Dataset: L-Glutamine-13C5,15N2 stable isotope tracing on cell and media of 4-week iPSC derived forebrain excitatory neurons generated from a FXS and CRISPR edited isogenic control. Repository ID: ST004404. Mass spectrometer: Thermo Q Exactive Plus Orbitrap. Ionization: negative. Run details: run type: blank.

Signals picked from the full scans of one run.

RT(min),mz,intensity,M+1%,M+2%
14.84,229.073,7.2e4,-,-
14.84,273.111,7.1e4,-,-
14.84,248.079,6.9e4,-,-
14.84,107.060,6.8e4,-,-
14.84,254.105,6.7e4,-,-
14.84,151.070,6.6e4,-,-
14.84,158.054,6.5e4,-,-
14.84,239.069,6.4e4,-,-
14.84,242.068,6.3e4,-,-
14.84,252.100,6.3e4,-,-
14.84,256.084,6.2e4,-,-
14.84,106.036,6.1e4,-,-
14.84,122.043,6.1e4,-,-
14.84,108.032,6.0e4,-,-
14.84,109.076,6.0e4,-,-
14.84,222.078,6.0e4,-,-
14.86,106.048,6.0e4,-,-
14.86,168.077,6.0e4,-,-
14.91,180.957,2.8e5,-,-
14.91,74.992,2.5e5,-,-
14.98,196.935,6.5e4,-,-
14.98,172.976,6.0e4,-,-
15.01,76.987,2.9e5,-,-
15.01,117.020,1.9e5,-,-
15.03,103.039,1.2e5,-,-
15.06,117.020,2.7e5,-,-
15.06,149.082,9.7e4,-,-
15.06,206.068,8.2e4,-,-
15.06,222.915,6.9e4,-,-
15.06,186.067,6.8e4,-,-
15.06,106.036,6.7e4,-,-
15.06,217.084,6.6e4,-,-
15.06,222.078,6.4e4,-,-
15.06,121.003,6.3e4,-,-
15.06,139.061,6.1e4,-,-
15.08,74.992,2.3e5,-,-
15.08,122.966,1.4e5,-,-
15.08,132.039,7.9e4,-,-
15.08,172.969,7.8e4,-,-
15.08,215.068,6.8e4,-,-
15.08,216.052,6.7e4,-,-
15.10,406.903,1.7e5,-,-
15.10,127.039,6.5e4,-,-
15.10,82.945,6.0e4,-,-
15.13,128.932,1.6e5,-,-
15.13,103.034,6.3e4,-,-
15.13,90.026,6.3e4,-,-
15.15,117.019,2.8e5,-,-
15.15,185.154,1.5e5,-,-
15.15,185.118,9.0e4,-,-
15.15,201.089,7.7e4,-,-
15.15,145.086,7.5e4,-,-
15.15,162.055,7.5e4,-,-
15.15,172.976,6.3e4,-,-
15.15,280.096,6.2e4,-,-
15.15,223.083,5.9e4,-,-
15.18,120.971,6.5e4,-,-
15.18,151.075,5.8e4,-,-
15.22,106.043,1.5e5,-,-
15.22,141.019,1.2e5,-,-
15.22,122.043,1.2e5,-,-
15.22,106.043,1.0e5,-,-
15.22,96.019,9.9e4,-,-
15.22,310.143,7.4e4,-,-
15.22,128.071,7.0e4,-,-
15.25,199.098,9.1e4,-,-
15.25,163.070,6.9e4,-,-
15.27,392.864,6.6e4,-,-
15.30,250.948,1.2e5,-,-
15.34,281.116,2.0e5,-,-
15.34,248.079,2.0e5,-,-
15.34,239.069,1.8e5,-,-
15.34,233.068,1.8e5,-,-
15.34,192.041,1.8e5,-,-
15.34,270.111,1.7e5,-,-
15.34,163.069,1.7e5,-,-
15.34,251.105,1.6e5,-,-
15.34,211.062,1.5e5,-,-
15.34,214.109,1.5e5,-,-
15.34,297.111,1.5e5,-,-
15.34,140.034,1.4e5,-,-
15.34,103.034,1.4e5,-,-
15.34,226.084,1.4e5,-,-
15.34,246.063,1.4e5,-,-
15.34,244.120,1.3e5,-,-
15.34,148.070,1.3e5,-,-
15.34,256.095,1.3e5,-,-
15.34,228.052,1.3e5,-,-
15.34,312.122,1.2e5,-,-
15.34,254.080,1.1e5,-,-
15.34,268.084,1.0e5,-,-
15.34,248.115,1.0e5,-,-
15.34,272.091,9.8e4,-,-
15.34,256.121,9.7e4,-,-
15.34,237.063,9.4e4,-,-
15.34,254.069,9.4e4,-,-
15.34,99.044,9.4e4,-,-
15.34,261.074,9.1e4,-,-
15.34,278.090,8.9e4,-,-
15.34,303.121,8.7e4,-,-
15.34,249.099,8.7e4,-,-
15.34,309.122,8.7e4,-,-
15.34,222.088,8.5e4,-,-
15.34,255.064,8.5e4,-,-
15.34,272.079,8.4e4,-,-
15.37,126.030,4.6e5,-,-
15.37,73.016,4.0e5,-,-
15.37,115.050,3.1e5,-,-
15.37,116.034,3.0e5,-,-
15.37,197.083,1.8e5,-,-
15.37,161.035,1.6e5,-,-
15.37,148.014,1.6e5,-,-
15.37,147.019,1.6e5,-,-
15.37,131.060,1.5e5,-,-
15.37,107.060,1.5e5,-,-
15.37,192.052,1.5e5,-,-
15.37,169.061,1.4e5,-,-
15.37,103.029,1.3e5,-,-
15.37,151.025,1.2e5,-,-
15.37,119.048,1.2e5,-,-
15.37,165.049,1.0e5,-,-
15.39,98.035,5.9e5,-,-
15.39,169.051,5.2e5,-,-
15.39,84.019,4.7e5,-,-
15.39,79.029,4.5e5,-,-
15.39,176.082,4.3e5,-,-
15.39,119.035,3.7e5,-,-
15.39,246.100,3.5e5,5,-
15.39,123.038,3.4e5,-,-
15.39,135.038,2.9e5,-,-
15.39,186.041,2.4e5,-,-
15.39,143.045,2.3e5,-,-
15.39,125.071,2.2e5,-,-
15.39,187.081,2.0e5,-,-
15.39,96.019,2.0e5,-,-
15.39,126.066,1.9e5,-,-
15.39,154.025,1.8e5,-,-
15.39,201.041,1.8e5,-,-
15.39,195.088,1.8e5,-,-
15.39,203.076,1.7e5,-,-
15.39,100.998,1.7e5,-,-
15.39,206.057,1.7e5,-,-
15.39,165.030,1.7e5,-,-
15.39,166.025,1.7e5,-,-
15.39,102.055,1.6e5,-,-
15.39,93.027,1.6e5,-,-
15.39,188.065,1.6e5,-,-
15.39,145.015,1.6e5,-,-
15.39,130.050,1.5e5,-,-
15.39,197.046,1.5e5,-,-
15.39,170.071,1.4e5,-,-
15.39,122.054,1.2e5,-,-
15.39,240.100,1.2e5,-,-
15.39,161.054,1.2e5,-,-
15.39,233.079,1.1e5,-,-
15.39,241.121,1.1e5,-,-
15.39,151.014,1.1e5,-,-
15.39,108.008,1.0e5,-,-
15.39,324.122,1.0e5,-,-
15.39,235.074,1.0e5,-,-
15.39,231.063,9.8e4,-,-
15.39,237.099,9.4e4,-,-
15.39,295.106,9.2e4,-,-
15.39,296.090,9.1e4,-,-
15.39,244.095,9.0e4,-,-
15.42,121.059,1.7e5,-,-
15.42,163.025,1.4e5,-,-
15.42,199.098,1.0e5,-,-
15.42,276.101,8.3e4,-,-
15.42,224.068,8.1e4,-,-
15.44,208.062,1.3e5,-,-
15.44,99.007,1.3e5,-,-
15.44,272.116,1.1e5,-,-
15.44,245.104,9.7e4,-,-
15.44,242.079,7.9e4,-,-
15.44,231.052,7.8e4,-,-
15.46,272.127,6.8e4,-,-
15.47,328.925,1.5e5,-,-
15.49,156.942,1.2e5,-,-
15.51,252.100,1.6e5,-,-
15.51,222.078,1.4e5,-,-
15.51,279.100,1.2e5,-,-
15.51,225.078,1.1e5,-,-
15.51,159.055,1.0e5,-,-
15.51,229.109,9.4e4,-,-
15.51,275.090,9.3e4,-,-
15.51,265.121,9.0e4,-,-
15.51,301.106,8.6e4,-,-
15.51,314.886,8.6e4,-,-
15.51,251.069,8.2e4,-,-
15.51,229.092,8.1e4,-,-
15.51,241.092,8.0e4,-,-
15.51,156.066,7.9e4,-,-
15.51,266.080,7.6e4,-,-
15.54,121.028,4.6e5,-,-
15.54,176.071,1.2e5,-,-
15.56,212.075,1.4e5,-,-
15.56,195.905,1.3e5,-,-
15.56,234.872,1.2e5,-,-
15.58,154.086,1.4e5,-,-
15.58,170.996,1.0e5,-,-
15.58,188.939,8.4e4,-,-
15.58,236.870,7.5e4,-,-
15.58,293.116,6.8e4,-,-
15.61,236.094,1.0e5,-,-
15.66,103.039,1.5e5,-,-
15.68,226.073,6.0e5,-,-
15.68,243.100,5.5e5,-,-
15.68,143.035,5.4e5,-,-
15.68,229.084,5.4e5,-,-
15.68,119.060,5.2e5,-,-
15.68,255.100,5.1e5,-,-
15.68,230.105,5.1e5,-,-
15.68,170.046,4.9e5,-,-
15.68,165.041,4.7e5,-,-
15.68,182.046,4.6e5,-,-
15.68,242.105,4.3e5,3,-
15.68,115.029,4.2e5,-,-
15.68,215.093,3.9e5,-,-
15.68,108.044,3.7e5,-,-
15.68,100.003,3.7e5,-,-
15.68,239.105,3.6e5,-,-
15.68,237.089,3.6e5,-,-
15.68,174.041,3.5e5,-,-
15.68,221.068,3.2e5,-,-
15.68,227.068,3.2e5,-,-
15.68,271.095,3.2e5,-,-
15.68,201.089,3.1e5,-,-
15.68,259.095,2.8e5,-,-
15.68,229.073,2.8e5,-,-
15.68,223.073,2.7e5,-,-
15.68,242.068,2.7e5,-,-
15.68,207.052,2.7e5,-,-
15.68,124.014,2.7e5,-,-
15.68,224.094,2.7e5,-,-
15.68,127.014,2.6e5,-,-
15.68,273.111,2.6e5,-,-
15.68,234.099,2.5e5,-,-
15.68,96.044,2.4e5,-,-
15.68,112.003,2.4e5,-,-
15.68,257.079,2.4e5,-,-
15.68,268.095,2.4e5,-,-
15.68,238.073,2.3e5,-,-
15.68,106.036,2.3e5,-,-
15.68,285.111,2.2e5,-,-
15.68,231.100,2.2e5,-,-
15.68,294.111,2.2e5,-,-
15.68,235.083,2.1e5,-,-
15.68,106.043,2.1e5,-,-
15.68,181.051,2.1e5,-,-
15.68,161.035,2.0e5,-,-
15.68,264.101,2.0e5,-,-
15.68,156.031,2.0e5,-,-
15.68,152.082,1.9e5,-,-
15.68,262.095,1.8e5,-,-
15.68,260.079,1.8e5,-,-
15.68,197.046,1.8e5,-,-
15.68,170.056,1.7e5,-,-
15.68,243.089,1.6e5,-,-
15.68,270.100,1.6e5,-,-
15.68,296.127,1.6e5,-,-
15.68,274.095,1.5e5,-,-
15.68,247.084,1.5e5,-,-
15.68,240.100,1.5e5,-,-
15.68,235.074,1.4e5,-,-
15.68,96.019,1.4e5,-,-
15.68,310.106,1.4e5,-,-
15.68,102.018,1.3e5,-,-
15.68,266.116,1.3e5,-,-
15.68,299.127,1.3e5,-,-
15.68,253.121,1.3e5,-,-
15.68,245.116,1.3e5,-,-
15.68,250.085,1.3e5,-,-
15.68,278.116,1.2e5,-,-
15.68,234.063,1.2e5,-,-
15.68,287.127,1.2e5,-,-
15.68,284.127,1.1e5,-,-
15.68,268.084,1.1e5,-,-
15.68,272.080,1.1e5,-,-
15.68,276.110,1.1e5,-,-
15.68,259.084,1.1e5,-,-
15.68,289.106,1.1e5,-,-
15.68,307.107,1.0e5,-,-
15.68,238.110,1.0e5,-,-
15.68,292.096,1.0e5,-,-
15.68,237.099,1.0e5,-,-
15.69,228.053,1.3e5,-,-
15.69,256.121,1.1e5,-,-
15.70,203.093,6.0e5,-,-
15.70,200.094,5.9e5,-,-
15.70,190.061,5.9e5,-,-
15.70,172.051,5.8e5,-,-
15.70,135.067,5.7e5,-,-
15.70,127.050,5.7e5,-,-
15.70,185.046,5.6e5,-,-
15.70,162.078,5.4e5,-,-
15.70,191.093,5.4e5,-,-
15.70,212.094,5.3e5,-,-
15.70,211.073,5.3e5,-,-
15.70,155.035,5.3e5,-,-
15.70,176.057,5.3e5,-,-
15.70,164.082,5.0e5,-,-
15.70,218.068,4.9e5,-,-
15.70,199.073,4.9e5,-,-
15.70,189.041,4.9e5,-,-
15.70,180.077,4.8e5,-,-
15.70,207.088,4.6e5,-,-
15.70,158.071,4.5e5,-,-
15.70,144.019,4.5e5,-,-
15.70,115.014,4.4e5,-,-
15.70,182.056,4.4e5,-,-
15.70,123.030,4.3e5,-,-
15.70,192.077,4.3e5,-,-
15.70,212.057,4.3e5,-,-
15.70,146.046,4.2e5,-,-
15.70,117.045,4.2e5,-,-
15.70,155.045,4.1e5,-,-
15.70,153.030,4.0e5,-,-
15.70,141.030,4.0e5,-,-
15.70,168.041,3.7e5,-,-
15.70,188.093,3.7e5,-,-
15.70,180.041,3.6e5,-,-
15.70,178.073,3.6e5,-,-
15.70,194.056,3.5e5,-,-
15.70,167.056,3.3e5,-,-
15.70,215.057,3.3e5,-,-
15.70,215.068,3.2e5,-,-
15.70,167.045,3.2e5,-,-
15.70,206.068,3.1e5,-,-
15.70,126.019,3.1e5,-,-
15.70,94.040,3.1e5,-,-
15.70,141.066,3.0e5,-,-
15.70,164.057,3.0e5,-,-
15.70,174.030,3.0e5,-,-
15.70,218.104,2.9e5,-,-
15.70,72.992,2.8e5,-,-
15.70,181.072,2.8e5,-,-
15.70,197.057,2.8e5,-,-
15.70,209.068,2.8e5,-,-
15.70,216.052,2.6e5,-,-
15.70,186.041,2.6e5,-,-
15.70,156.041,2.6e5,-,-
15.70,192.041,2.5e5,-,-
15.70,195.052,2.4e5,-,-
15.70,202.062,2.3e5,-,-
15.70,197.083,2.3e5,-,-
15.70,217.084,2.3e5,-,-
15.70,166.025,2.0e5,-,-
15.70,206.057,1.9e5,-,-
15.70,100.998,1.9e5,-,-
15.70,208.072,1.8e5,-,-
15.70,219.052,1.8e5,-,-
15.70,179.093,1.7e5,-,-
15.70,85.039,1.6e5,-,-
15.70,211.062,1.6e5,-,-
15.70,138.019,1.6e5,-,-
15.70,151.025,1.5e5,-,-
15.70,203.068,1.4e5,-,-
15.70,140.034,1.4e5,-,-
15.70,154.025,1.4e5,-,-
15.70,142.061,1.4e5,-,-
15.70,199.098,1.3e5,-,-
15.70,126.066,1.2e5,-,-
15.70,266.080,9.4e4,-,-
15.70,237.063,8.8e4,-,-
15.70,255.064,8.6e4,-,-
15.70,273.075,8.5e4,-,-
15.70,262.085,8.4e4,-,-
15.73,225.089,6.0e5,-,-
15.73,142.040,5.8e5,-,-
15.73,151.061,5.7e5,-,-
15.73,240.089,4.8e5,-,-
15.73,244.084,4.8e5,-,-
15.73,213.078,4.7e5,-,-
15.73,230.068,4.5e5,-,-
15.73,267.100,3.8e5,-,-
15.73,220.084,3.7e5,-,-
15.73,269.116,3.4e5,-,-
15.73,231.089,3.3e5,-,-
15.73,187.073,3.2e5,-,-
15.73,227.105,2.9e5,-,-
15.73,141.020,2.9e5,-,-
15.73,256.084,2.8e5,-,-
15.73,139.014,2.7e5,-,-
15.73,257.116,2.7e5,-,-
15.73,188.082,2.5e5,-,-
15.73,192.088,2.4e5,-,-
15.73,129.029,2.4e5,-,-
15.73,282.111,2.4e5,-,-
15.73,201.041,2.4e5,-,-
15.73,245.079,2.3e5,-,-
15.73,195.067,2.3e5,-,-
15.73,196.072,2.2e5,-,-
15.73,123.066,2.2e5,-,-
15.73,139.061,2.1e5,-,-
15.73,222.078,2.1e5,-,-
15.73,283.095,2.1e5,-,-
15.73,254.105,2.1e5,-,-
15.73,269.080,2.0e5,-,-
15.73,224.058,2.0e5,-,-
